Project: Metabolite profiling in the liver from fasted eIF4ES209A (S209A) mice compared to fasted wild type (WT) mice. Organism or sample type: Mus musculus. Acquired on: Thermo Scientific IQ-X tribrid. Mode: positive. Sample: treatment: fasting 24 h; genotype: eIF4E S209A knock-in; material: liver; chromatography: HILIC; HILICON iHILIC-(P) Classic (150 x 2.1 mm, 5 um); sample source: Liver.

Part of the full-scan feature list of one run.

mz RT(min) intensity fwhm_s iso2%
208.169 1.49 3.6e5 4 -
217.143 1.49 3.0e5 4 -
337.274 1.49 3.0e5 4 -
377.236 1.49 2.7e5 4 -
279.232 1.49 2.7e5 6 -
234.077 1.49 2.6e5 4 -
794.566 1.49 2.5e5 12 -
403.233 1.49 2.4e5 4 -
418.280 1.49 2.4e5 6 -
373.222 1.49 2.4e5 4 -
269.211 1.49 2.1e5 4 -
434.275 1.49 2.1e5 4 -
718.531 1.49 2.1e5 6 -
230.140 1.49 2.0e5 4 -
295.227 1.49 2.0e5 6 -
198.185 1.49 2.0e5 4 -
260.131 1.49 1.9e5 4 -
245.138 1.49 1.8e5 4 -
358.259 1.49 1.7e5 4 -
95.060 1.49 1.7e5 4 -
341.232 1.49 1.7e5 6 -
576.411 1.49 1.6e5 4 -
337.237 1.49 1.6e5 4 -
355.248 1.49 1.5e5 6 -
259.154 1.49 1.3e5 7 -
239.139 1.49 1.2e5 4 -
343.248 1.49 1.2e5 4 -
369.228 1.49 1.2e5 4 -
515.314 1.49 1.2e5 4 -
311.221 1.49 1.1e5 4 -
313.237 1.49 1.1e5 6 -
277.216 1.49 1.0e5 4 -
311.258 1.49 1.0e5 4 -
215.128 1.49 9.7e4 4 -
383.243 1.49 9.5e4 4 -
137.065 1.49 9.3e4 9 -
95.085 1.49 9.1e4 6 -
339.253 1.49 8.9e4 4 -
158.096 1.49 8.1e4 23 -
309.242 1.49 8.0e4 6 -
434.311 1.52 3.9e5 6 -
229.143 1.52 3.7e5 7 -
820.584 1.52 3.6e5 12 -
89.730 1.52 3.2e5 4 -
371.243 1.52 3.0e5 7 -
263.237 1.52 2.8e5 6 -
371.280 1.52 2.6e5 6 -
854.562 1.52 1.6e5 16 -
512.415 1.52 1.3e5 6 -
794.604 1.52 1.2e5 12 -
353.232 1.52 1.0e5 9 -
109.101 1.52 9.6e4 6 -
92.509 1.52 9.1e4 10 -
251.200 1.52 8.9e4 7 -
325.237 1.52 7.5e4 12 -
327.253 1.54 2.6e5 9 -
806.638 1.54 2.4e5 9 -
211.133 1.54 1.2e5 6 -
246.170 1.54 1.1e5 6 -
197.117 1.54 9.6e4 7 -
792.588 1.54 8.0e4 6 -
235.206 1.54 7.4e4 7 -
796.584 1.56 2.6e5 13 -
279.170 1.56 2.5e5 7 -
260.168 1.56 1.6e5 6 -
802.536 1.56 1.1e5 10 -
87.175 1.56 9.5e4 7 -
89.841 1.56 9.2e4 12 -
478.301 1.56 9.2e4 7 -
201.891 1.56 8.3e4 12 -
201.897 1.56 7.0e4 13 -
800.617 1.56 6.1e4 9 -
89.730 1.59 3.8e5 12 -
520.257 1.59 3.4e5 9 -
189.640 1.59 3.4e5 12 -
822.563 1.59 3.0e5 10 -
87.063 1.59 2.8e5 12 -
89.731 1.59 2.7e5 9 -
189.646 1.59 2.6e5 12 -
87.065 1.59 1.9e5 12 -
201.640 1.59 1.7e5 12 -
195.640 1.59 1.4e5 12 -
201.646 1.59 1.3e5 12 -
84.508 1.59 1.3e5 13 -
87.176 1.59 1.3e5 10 -
86.728 1.59 1.2e5 12 -
189.897 1.59 1.2e5 10 -
195.646 1.59 1.0e5 10 -
768.589 1.59 1.0e5 12 -
319.168 1.59 9.9e4 6 -
87.287 1.59 9.2e4 10 -
87.401 1.59 8.8e4 10 -
86.729 1.59 8.7e4 10 -
87.399 1.59 7.6e4 16 -
195.891 1.59 7.5e4 9 -
87.289 1.59 7.1e4 12 -
89.394 1.59 6.6e4 7 -
90.066 1.59 6.1e4 10 -
89.844 1.59 5.4e4 10 -
87.511 1.59 5.0e4 10 -
90.068 1.59 5.0e4 7 -
196.149 1.59 4.7e4 6 -
195.897 1.59 4.3e4 9 -
202.162 1.61 2.5e5 6 -
259.202 1.61 2.1e5 6 -
728.523 1.61 1.8e5 9 -
800.578 1.61 1.8e5 10 -
752.522 1.61 1.5e5 10 -
189.891 1.61 1.4e5 12 -
638.329 1.61 1.4e5 9 -
838.558 1.61 1.2e5 9 -
706.538 1.61 1.2e5 10 -
293.186 1.61 1.1e5 6 -
770.531 1.61 1.0e5 10 -
362.236 1.61 7.4e4 6 -
359.243 1.61 6.7e4 6 -
576.305 1.61 6.5e4 6 -
766.574 1.61 6.5e4 17 -
680.449 1.61 5.7e4 12 -
189.137 1.61 5.6e4 12 -
213.148 1.61 5.0e4 6 -
544.317 1.61 5.0e4 9 -
195.137 1.61 4.3e4 6 -
87.513 1.61 4.2e4 6 -
81.170 1.61 4.1e4 6 -
526.314 1.64 3.8e5 7 -
758.504 1.64 3.3e5 9 -
798.563 1.64 2.7e5 10 -
84.061 1.64 2.3e5 13 -
814.558 1.64 1.6e5 9 -
816.574 1.64 1.5e5 9 86
599.319 1.64 1.4e5 7 -
788.543 1.64 1.3e5 9 -
796.548 1.64 1.1e5 12 -
597.304 1.64 1.0e5 6 -
565.313 1.64 8.3e4 7 -
802.595 1.64 8.2e4 9 -
287.142 1.64 6.9e4 6 -
826.536 1.64 6.9e4 12 -
338.277 1.64 6.1e4 15 -
194.154 1.64 4.4e4 12 -
335.074 1.64 4.0e4 6 -
720.551 1.64 3.6e4 7 -
581.309 1.66 2.9e5 9 -
638.403 1.66 2.4e5 7 -
279.093 1.66 2.1e5 9 -
506.242 1.66 1.9e5 7 -
678.470 1.66 1.9e5 10 -
674.440 1.66 1.8e5 7 -
652.417 1.66 1.6e5 10 -
263.142 1.66 1.5e5 6 -
676.455 1.66 1.4e5 7 -
826.594 1.66 1.3e5 10 -
579.293 1.66 1.3e5 7 -
811.669 1.66 1.2e5 7 -
302.207 1.66 1.2e5 7 -
478.262 1.66 1.2e5 6 -
664.455 1.66 1.1e5 9 -
690.470 1.66 1.1e5 9 -
852.609 1.66 7.0e4 6 -
573.303 1.69 3.2e5 7 -
636.423 1.69 2.1e5 10 -
813.683 1.69 1.9e5 10 -
610.371 1.69 1.7e5 9 -
648.423 1.69 1.7e5 7 -
731.605 1.69 1.6e5 9 -
563.265 1.69 1.4e5 9 -
624.387 1.69 1.1e5 15 -
664.419 1.69 1.1e5 10 -
870.550 1.69 1.0e5 9 -
339.290 1.69 9.1e4 19 -
646.407 1.69 8.2e4 7 -
846.549 1.69 7.7e4 10 -
660.424 1.69 7.5e4 7 -
785.654 1.69 7.3e4 9 -
512.337 1.69 7.2e4 6 -
662.408 1.69 7.2e4 7 -
346.234 1.69 6.8e4 6 -
202.180 1.69 6.8e4 6 -
383.218 1.69 5.9e4 10 -
169.133 1.69 5.8e4 12 -
366.203 1.71 2.5e5 9 -
123.117 1.71 2.3e5 6 -
392.186 1.71 2.0e5 6 -
278.142 1.71 1.8e5 6 -
620.392 1.71 1.4e5 7 -
332.218 1.71 1.4e5 9 -
385.274 1.71 1.1e5 9 -
709.458 1.71 1.0e5 7 -
634.408 1.71 9.2e4 9 -
729.590 1.71 8.7e4 9 -
78.174 1.71 7.9e4 6 -
872.563 1.71 7.6e4 9 -
636.388 1.71 7.2e4 15 -
78.176 1.71 6.4e4 7 -
680.485 1.71 6.4e4 6 -
662.439 1.71 5.9e4 7 -
163.133 1.71 5.0e4 19 -
608.392 1.73 3.9e5 10 -
120.081 1.73 3.1e5 6 -
325.166 1.73 3.0e5 7 -
675.543 1.73 2.4e5 9 -
648.395 1.73 2.0e5 7 -
216.196 1.73 1.9e5 6 -
456.405 1.73 1.7e5 6 -
466.389 1.73 1.7e5 7 -
606.376 1.73 1.6e5 9 -
288.192 1.73 1.5e5 9 -
608.465 1.73 1.4e5 7 -
480.405 1.73 1.3e5 6 -
400.245 1.73 1.1e5 13 -
856.574 1.73 8.9e4 17 -
524.277 1.73 8.7e4 7 -
666.388 1.73 7.3e4 12 -
125.090 1.73 4.6e4 12 -
200.184 1.73 3.4e4 12 -
433.244 1.76 2.8e5 6 -
593.333 1.76 2.8e5 9 -
237.123 1.76 2.7e5 6 -
305.186 1.76 2.7e5 6 -
476.374 1.76 2.4e5 9 -
227.128 1.76 2.4e5 7 -
580.433 1.76 2.3e5 7 -
432.280 1.76 2.2e5 6 -
538.281 1.76 2.2e5 10 -
474.358 1.76 2.0e5 9 -
468.368 1.76 1.7e5 7 -
442.389 1.76 1.7e5 9 -
476.307 1.76 1.6e5 6 -
438.298 1.76 1.5e5 7 -
72.081 1.76 1.4e5 10 -
318.181 1.76 1.4e5 6 -
464.314 1.76 1.3e5 7 -
212.164 1.76 1.1e5 12 -
472.343 1.76 1.0e5 9 -
975.574 1.76 1.0e5 6 -
243.122 1.76 1.0e5 6 -
397.223 1.76 9.0e4 6 -
848.564 1.76 6.3e4 10 -
194.118 1.76 4.9e4 7 -
997.615 1.78 2.9e5 9 -
995.598 1.78 2.9e5 6 -
440.374 1.78 2.5e5 9 -
500.279 1.78 2.3e5 7 -
993.583 1.78 1.9e5 6 -
464.387 1.78 1.6e5 6 -
245.138 1.78 1.6e5 7 -
234.152 1.78 1.2e5 6 -
572.370 1.78 1.2e5 7 -
610.406 1.78 9.6e4 6 -
302.196 1.78 9.3e4 6 -
365.207 1.78 9.1e4 22 -
578.418 1.78 8.9e4 6 -
226.144 1.78 8.1e4 12 -
185.627 1.78 7.2e4 17 -
235.111 1.78 7.1e4 6 -
388.255 1.81 3.0e5 6 -
690.351 1.81 2.5e5 7 -
444.383 1.81 2.1e5 7 -
371.229 1.81 1.5e5 10 -
554.228 1.81 1.5e5 6 -
300.192 1.81 1.2e5 9 -
438.358 1.81 9.3e4 9 -
106.588 1.81 8.5e4 6 -
187.126 1.81 8.0e4 17 -
582.370 1.81 6.9e4 6 -
554.255 1.81 6.7e4 9 -
344.228 1.83 3.8e5 6 -
233.149 1.83 3.5e5 7 -
412.342 1.83 3.1e5 9 -
103.956 1.83 3.0e5 9 -
219.113 1.83 3.0e5 6 -
121.966 1.83 3.0e5 9 -
580.272 1.83 2.9e5 12 -
282.279 1.83 2.7e5 10 -
413.778 1.83 2.6e5 6 -
356.280 1.83 1.9e5 7 -
436.283 1.83 1.9e5 7 -
476.276 1.83 1.9e5 7 -
415.777 1.83 1.8e5 6 -
212.897 1.83 1.8e5 6 -
210.899 1.83 1.7e5 7 -
234.133 1.83 1.5e5 10 -
123.964 1.83 1.4e5 13 -
566.323 1.83 1.3e5 7 -
131.091 1.85 3.5e5 9 -
189.123 1.85 3.5e5 7 -
480.345 1.85 3.4e5 10 -
430.368 1.85 2.8e5 10 -
131.095 1.85 2.8e5 9 -
420.311 1.85 2.3e5 10 -
536.371 1.85 1.9e5 10 -
978.658 1.85 1.9e5 12 -
506.360 1.85 1.4e5 13 -
975.637 1.85 1.3e5 7 -
105.954 1.85 1.1e5 14 -
735.459 1.85 1.1e5 6 -
131.345 1.85 8.5e4 6 -
100.086 1.85 6.7e4 6 -
300.201 1.88 2.5e5 9 -
973.625 1.88 2.4e5 6 -
334.143 1.88 2.1e5 6 -
283.175 1.88 1.9e5 6 -
298.274 1.88 1.5e5 12 -
502.329 1.88 1.3e5 7 -
386.327 1.90 3.8e5 9 -
949.623 1.90 3.3e5 9 -
130.084 1.90 3.0e5 10 -
499.260 1.90 2.2e5 9 -
130.590 1.90 1.1e5 12 -
130.588 1.90 8.5e4 9 -
104.107 1.93 3.7e5 13 -
508.376 1.93 3.5e5 7 -
124.337 1.93 3.5e5 9 -
558.260 1.93 3.0e5 7 -
392.280 1.93 2.2e5 10 -
112.852 1.93 2.1e5 6 -
92.037 1.93 2.0e5 198 -
329.149 1.93 1.9e5 7 -
493.445 1.93 1.8e5 10 -
110.299 1.93 1.8e5 7 -
384.311 1.93 1.7e5 9 -
113.300 1.93 1.5e5 6 -
112.854 1.93 1.5e5 6 -
731.426 1.93 1.3e5 9 -
371.327 1.93 1.1e5 6 -
130.335 1.93 1.1e5 9 -
112.963 1.93 1.0e5 7 -
154.666 1.93 7.2e4 13 -
124.334 1.95 3.5e5 9 -
548.300 1.95 3.3e5 10 -
110.188 1.95 3.2e5 7 -
110.296 1.95 3.2e5 7 -
436.254 1.95 2.1e5 10 -
470.384 1.95 1.5e5 10 -
356.262 1.95 1.5e5 10 -
401.217 1.95 1.2e5 9 -
444.368 1.98 3.4e5 7 -
977.655 1.98 3.3e5 13 -
274.176 1.98 2.1e5 7 -
253.118 1.98 1.9e5 6 -
326.378 1.98 8.1e4 9 -
219.134 2.00 1.9e5 9 -
358.295 2.00 1.8e5 7 -
492.309 2.00 1.6e5 7 -
540.366 2.02 3.8e5 7 -
347.222 2.02 2.9e5 7 -
114.091 2.02 2.6e5 10 -
245.138 2.02 2.4e5 6 -
356.280 2.02 1.3e5 7 -
141.102 2.02 1.1e5 6 -
330.246 2.02 9.8e4 6 -
371.230 2.02 7.6e4 7 -
869.473 2.02 7.0e4 6 -
812.610 2.02 6.3e4 7 -
734.569 2.02 5.9e4 15 -
269.107 2.02 3.7e4 32 -
366.264 2.05 3.8e5 7 -
138.091 2.05 1.8e5 6 -
175.108 2.05 1.8e5 6 -
538.350 2.05 1.5e5 10 -
86.096 2.05 1.4e5 13 -
328.231 2.05 1.4e5 7 -
204.105 2.05 1.1e5 6 -
805.556 2.05 8.7e4 10 -
185.128 2.05 7.4e4 6 -
436.306 2.05 7.0e4 6 -
740.522 2.05 6.6e4 15 -
221.170 2.05 6.0e4 6 -
326.844 2.05 4.9e4 6 -
792.553 2.05 4.7e4 31 -
778.537 2.05 4.6e4 6 -
116.053 2.05 4.4e4 7 -
147.984 2.05 4.1e4 7 -
202.107 2.07 1.9e5 7 -
300.192 2.07 1.7e5 7 -
192.105 2.07 1.6e5 6 -
318.173 2.07 1.2e5 7 -
83.060 2.07 1.2e5 9 -
289.177 2.07 1.2e5 153 -
131.064 2.07 1.2e5 6 -
133.076 2.07 7.9e4 6 -
554.310 2.07 7.6e4 9 -
390.231 2.07 6.3e4 7 -
221.095 2.07 6.2e4 15 -
461.382 2.07 6.0e4 9 -
532.411 2.07 5.6e4 15 -
446.363 2.07 5.6e4 17 -
456.332 2.07 5.5e4 9 -
144.102 2.07 4.6e4 12 -
236.916 2.07 4.0e4 23 -
117.102 2.07 3.6e4 32 -
512.335 2.10 3.4e5 7 -
446.400 2.10 2.9e5 9 -
308.170 2.10 2.5e5 6 -
534.320 2.10 1.9e5 7 -
302.305 2.10 1.7e5 9 -
74.060 2.10 1.2e5 7 -
330.264 2.10 1.0e5 6 -
443.233 2.10 9.8e4 9 -
